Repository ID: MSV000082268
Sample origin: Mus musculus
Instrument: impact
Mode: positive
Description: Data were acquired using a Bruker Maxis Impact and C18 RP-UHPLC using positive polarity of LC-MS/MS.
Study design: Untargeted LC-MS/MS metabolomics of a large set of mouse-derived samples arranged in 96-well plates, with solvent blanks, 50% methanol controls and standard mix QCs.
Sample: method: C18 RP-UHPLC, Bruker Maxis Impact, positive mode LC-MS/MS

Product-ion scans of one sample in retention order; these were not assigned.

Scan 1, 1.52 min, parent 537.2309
120.0793(100) / 121.0847(8) / 129.0658(10) / 134.0414(7) / 177.1015(8) / 191.0664(8) / 191.1183(11) / 219.1091(9) / 262.1006(9) / 276.1349(33)

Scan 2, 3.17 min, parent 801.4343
203.1018(50) / 286.1750(33) / 326.1712(31) / 344.1810(39) / 397.2076(81) / 415.2179(90) / 486.2551(57) / 528.3007(68) / 599.3401(100) / 600.3426(35)

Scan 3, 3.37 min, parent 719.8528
86.0967(23) / 173.1266(20) / 175.1181(35) / 201.1220(18) / 240.1322(17) / 245.0753(18) / 358.1637(17) / 361.1819(16) / 628.3419(100) / 629.3438(39)

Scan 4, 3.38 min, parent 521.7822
124.0863(34) / 136.0744(100) / 183.1488(12) / 209.1012(12) / 232.1359(14) / 246.1317(35) / 281.1237(11) / 317.1879(19) / 338.1439(12) / 451.2297(13)

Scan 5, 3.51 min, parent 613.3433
86.0971(68) / 101.0711(33) / 129.1006(49) / 169.1317(35) / 173.1262(27) / 189.1220(47) / 212.1011(65) / 299.1717(42) / 371.2299(33) / 585.3234(100)

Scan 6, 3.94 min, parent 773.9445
126.0208(23) / 337.2521(19) / 338.2558(5) / 355.2624(13) / 462.2670(47) / 463.2700(14) / 480.2776(100) / 481.2809(30) / 482.2790(9) / 498.2881(8)

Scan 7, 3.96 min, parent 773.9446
126.0210(27) / 337.2523(19) / 338.2551(5) / 355.2629(14) / 462.2673(47) / 463.2704(14) / 480.2777(100) / 481.2808(30) / 482.2787(8) / 498.2884(10)

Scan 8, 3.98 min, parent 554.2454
126.0220(2) / 229.1547(2) / 480.2758(2) / 500.2128(3) / 518.2259(9) / 519.2296(2) / 536.2355(28) / 537.2371(8) / 538.2368(4) / 554.2463(100)

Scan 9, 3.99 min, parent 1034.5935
126.0209(11) / 337.2523(7) / 355.2625(6) / 462.2671(32) / 463.2704(10) / 480.2778(100) / 481.2809(31) / 482.2789(10) / 498.2885(15) / 499.2916(5)

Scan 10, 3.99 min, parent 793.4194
126.0210(56) / 337.2508(34) / 355.2614(24) / 462.2669(69) / 480.2780(100) / 481.2822(41) / 500.2139(60) / 518.2241(55) / 519.2253(21) / 536.2333(40)

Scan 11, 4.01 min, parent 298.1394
105.0685(8) / 147.1132(6) / 157.1033(7) / 159.1179(5) / 163.9673(76) / 165.9658(5) / 181.9786(100) / 199.9889(61) / 201.9846(4) / 217.9986(9)

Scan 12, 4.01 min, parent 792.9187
126.0205(94) / 337.2512(36) / 355.2625(29) / 462.2666(66) / 463.2698(25) / 480.2778(100) / 481.2815(30) / 500.2124(61) / 518.2277(42) / 536.2363(38)

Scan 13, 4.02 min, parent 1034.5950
126.0211(13) / 337.2520(7) / 355.2625(6) / 462.2668(34) / 463.2697(11) / 480.2776(100) / 481.2812(32) / 482.2794(9) / 498.2881(16) / 499.2913(5)

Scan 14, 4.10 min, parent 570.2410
86.0975(1) / 171.1122(2) / 215.1381(5) / 217.1369(2) / 245.1310(1) / 270.1783(2) / 552.2314(12) / 553.2343(3) / 554.2311(1) / 570.2406(100)

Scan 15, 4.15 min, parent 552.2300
126.0190(1) / 506.2190(1) / 516.2043(1) / 524.2343(1) / 525.2410(1) / 534.2196(9) / 535.2220(4) / 536.2204(1) / 543.2256(1) / 552.2298(100)

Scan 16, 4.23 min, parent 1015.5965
337.2519(13) / 462.2673(100) / 463.2703(29) / 464.2711(10) / 480.2777(42) / 481.2821(12) / 482.2798(3) / 498.2882(22) / 499.2920(7) / 516.2985(8)

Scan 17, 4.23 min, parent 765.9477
319.2427(4) / 337.2522(23) / 338.2558(6) / 462.2671(100) / 463.2708(28) / 464.2715(11) / 480.2772(21) / 481.2785(8) / 482.2802(4) / 498.2884(10)

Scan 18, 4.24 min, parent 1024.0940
337.2516(13) / 462.2665(100) / 463.2708(24) / 464.2685(7) / 480.2776(47) / 481.2801(11) / 498.2880(30) / 499.2899(8) / 500.2916(4) / 516.2986(12)

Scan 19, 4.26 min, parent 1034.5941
337.2519(11) / 462.2673(100) / 463.2707(30) / 464.2685(8) / 480.2780(47) / 481.2814(15) / 498.2885(32) / 499.2916(10) / 516.2990(12) / 1031.5905(8)

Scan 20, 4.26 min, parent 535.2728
148.0031(25) / 319.2413(12) / 337.2518(39) / 413.2673(11) / 462.2665(100) / 463.2693(27) / 480.2772(11) / 484.2491(16) / 500.2141(18) / 502.2588(12)

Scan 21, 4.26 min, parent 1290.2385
462.2671(100) / 463.2704(28) / 480.2776(80) / 481.2807(23) / 498.2880(79) / 499.2919(22) / 516.2988(41) / 1031.5903(61) / 1032.5938(37) / 1033.5947(17)

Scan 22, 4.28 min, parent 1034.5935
337.2524(11) / 462.2675(100) / 463.2706(30) / 464.2687(8) / 480.2781(47) / 481.2812(15) / 498.2887(31) / 499.2919(10) / 516.2991(12) / 1031.5916(8)

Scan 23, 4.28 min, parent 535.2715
126.0206(12) / 148.0026(26) / 319.2409(11) / 337.2530(41) / 413.2681(11) / 462.2673(100) / 463.2707(30) / 484.2475(18) / 500.2138(19) / 502.2588(11)

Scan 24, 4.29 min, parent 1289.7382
462.2672(100) / 463.2708(29) / 480.2779(73) / 481.2809(22) / 498.2886(73) / 499.2917(21) / 516.2990(37) / 1031.5900(59) / 1032.5946(33) / 1033.5930(17)

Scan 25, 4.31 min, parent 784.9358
337.2509(25) / 413.2678(11) / 462.2669(100) / 463.2709(29) / 480.2787(25) / 484.2491(12) / 502.2621(19) / 520.2719(29) / 538.2808(71) / 539.2860(19)

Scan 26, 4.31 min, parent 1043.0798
462.2673(100) / 463.2701(27) / 480.2777(54) / 481.2805(17) / 498.2880(41) / 499.2912(12) / 516.2981(20) / 538.2809(67) / 539.2849(20) / 1031.5896(16)

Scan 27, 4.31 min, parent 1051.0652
337.2518(12) / 462.2670(100) / 463.2711(30) / 480.2773(48) / 481.2797(16) / 498.2884(33) / 499.2899(9) / 516.2991(16) / 538.2810(25) / 1031.5906(9)

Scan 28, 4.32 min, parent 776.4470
319.2417(4) / 337.2522(22) / 338.2554(5) / 462.2672(100) / 463.2703(30) / 464.2684(8) / 480.2779(26) / 481.2813(8) / 498.2881(12) / 516.2979(4)

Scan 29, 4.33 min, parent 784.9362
337.2527(23) / 413.2654(11) / 462.2677(100) / 463.2694(26) / 480.2771(20) / 498.2869(11) / 502.2595(18) / 520.2696(23) / 538.2806(65) / 539.2856(18)

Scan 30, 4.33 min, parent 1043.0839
462.2678(100) / 463.2711(29) / 480.2782(54) / 481.2810(18) / 498.2882(40) / 516.2979(19) / 520.2718(12) / 538.2808(64) / 539.2844(19) / 1031.5914(16)

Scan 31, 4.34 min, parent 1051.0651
337.2529(10) / 462.2670(100) / 463.2709(28) / 480.2769(49) / 481.2793(16) / 498.2874(36) / 499.2911(11) / 516.2971(16) / 538.2807(32) / 1031.5892(11)

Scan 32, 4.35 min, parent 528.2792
126.0201(16) / 148.0029(17) / 227.1438(12) / 337.2518(51) / 462.2655(100) / 474.2471(58) / 474.7468(54) / 475.2506(30) / 484.2443(21) / 502.2564(13)

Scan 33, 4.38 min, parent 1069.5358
462.2668(37) / 500.2136(86) / 554.2452(100) / 961.4752(47) / 962.4780(29) / 1015.5056(30) / 1033.5164(56) / 1034.5162(31) / 1051.5267(47) / 1052.5286(41)

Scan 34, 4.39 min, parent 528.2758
126.0188(19) / 227.1433(12) / 337.2512(54) / 462.2666(100) / 463.2739(12) / 474.2485(55) / 474.7472(43) / 475.2458(15) / 484.2442(24) / 520.2706(15)

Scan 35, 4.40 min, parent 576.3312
126.0210(13) / 227.1443(9) / 319.2451(11) / 337.2511(35) / 338.2571(11) / 462.2669(100) / 463.2691(27) / 464.2630(12) / 480.2720(13) / 554.2431(15)

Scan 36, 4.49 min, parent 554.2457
244.0609(4) / 457.3282(14) / 458.3298(4) / 518.2187(5) / 520.2364(2) / 536.2338(15) / 537.2402(5) / 538.2416(4) / 552.2292(4) / 554.2468(100)

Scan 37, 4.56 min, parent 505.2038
151.0738(12) / 152.0774(4) / 199.0190(7) / 329.1719(100) / 330.1748(24) / 331.1754(3) / 345.1395(5) / 363.1493(11) / 364.1495(3) / 505.2046(53)

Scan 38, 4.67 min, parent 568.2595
165.0885(6) / 377.1650(11) / 469.2878(5) / 473.3275(4) / 487.3020(4) / 491.3366(7) / 535.1797(13) / 550.2485(10) / 551.2472(7) / 568.2605(100)

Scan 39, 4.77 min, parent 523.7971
143.1159(5) / 148.0019(100) / 149.9982(6) / 337.2556(4) / 361.2522(4) / 412.2852(6) / 486.2644(58) / 487.2672(22) / 504.2748(33) / 505.2789(8)

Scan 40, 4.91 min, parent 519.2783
126.0203(13) / 148.0027(100) / 339.2665(22) / 397.2701(32) / 464.2823(83) / 465.2863(25) / 486.2648(77) / 487.2678(16) / 502.2279(21) / 504.2737(28)

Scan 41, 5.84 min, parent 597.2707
279.1147(4) / 297.1233(41) / 298.1259(10) / 299.1343(6) / 311.1382(49) / 312.1418(12) / 313.1555(8) / 523.2344(4) / 524.2416(3) / 597.2719(100)

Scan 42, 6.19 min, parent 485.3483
112.0878(6) / 116.0708(15) / 131.0868(6) / 145.0986(8) / 158.0905(16) / 175.1177(22) / 197.0800(9) / 419.1801(6) / 426.3051(8) / 485.3488(100)

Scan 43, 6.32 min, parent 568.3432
86.0954(4) / 104.1062(16) / 124.9999(6) / 184.0732(100) / 185.0771(4) / 258.1083(4) / 507.2473(5) / 550.3208(4) / 568.3379(21)

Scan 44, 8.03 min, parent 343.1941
104.9991(6) / 121.0983(3) / 136.9898(3) / 151.0036(3) / 183.0275(3) / 201.0415(3) / 205.0519(3) / 229.0702(4) / 343.1940(100)

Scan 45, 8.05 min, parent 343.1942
110.9740(3) / 165.0218(3) / 195.0634(3) / 223.0538(3) / 229.0740(2) / 343.1938(100)

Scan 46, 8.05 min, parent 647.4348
343.1940(100) / 344.1971(24) / 345.2011(4) / 345.2364(5) / 361.2039(21) / 362.2064(7)

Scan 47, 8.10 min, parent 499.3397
319.1929(4) / 337.2057(6) / 481.3380(3) / 497.2851(6) / 499.3409(100)

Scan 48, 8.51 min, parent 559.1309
223.0648(13) / 225.0601(8) / 227.0409(7) / 281.0476(5) / 287.0097(5) / 301.0597(12) / 355.0703(5) / 356.0655(7) / 357.0689(14) / 559.1313(100)

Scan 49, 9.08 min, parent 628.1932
223.0618(47) / 225.0413(23) / 281.0500(23) / 285.0079(34) / 299.0606(31) / 355.0694(100) / 356.0701(33) / 357.0666(15) / 359.0265(17) / 371.1003(26)

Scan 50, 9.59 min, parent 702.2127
223.0624(47) / 225.0414(22) / 281.0502(18) / 285.0087(39) / 299.0613(56) / 355.0698(100) / 356.0687(34) / 359.0253(45) / 371.1001(32) / 429.0885(23)

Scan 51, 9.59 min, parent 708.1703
223.0616(10) / 225.0623(5) / 281.0473(4) / 285.0101(4) / 301.0600(7) / 355.0724(5) / 357.0658(9) / 358.0688(6) / 431.0934(4) / 708.1694(100)

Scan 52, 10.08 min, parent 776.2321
223.0628(37) / 281.0496(21) / 285.0082(30) / 299.0616(54) / 355.0676(100) / 356.0699(56) / 357.0665(21) / 359.0309(36) / 371.0998(26) / 429.0900(26)

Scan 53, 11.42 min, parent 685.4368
685.3613(5) / 685.4372(100)

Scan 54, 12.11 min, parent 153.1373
96.0818(8) / 109.0756(3) / 110.0703(4) / 111.0919(4) / 125.1062(10) / 153.1375(100)
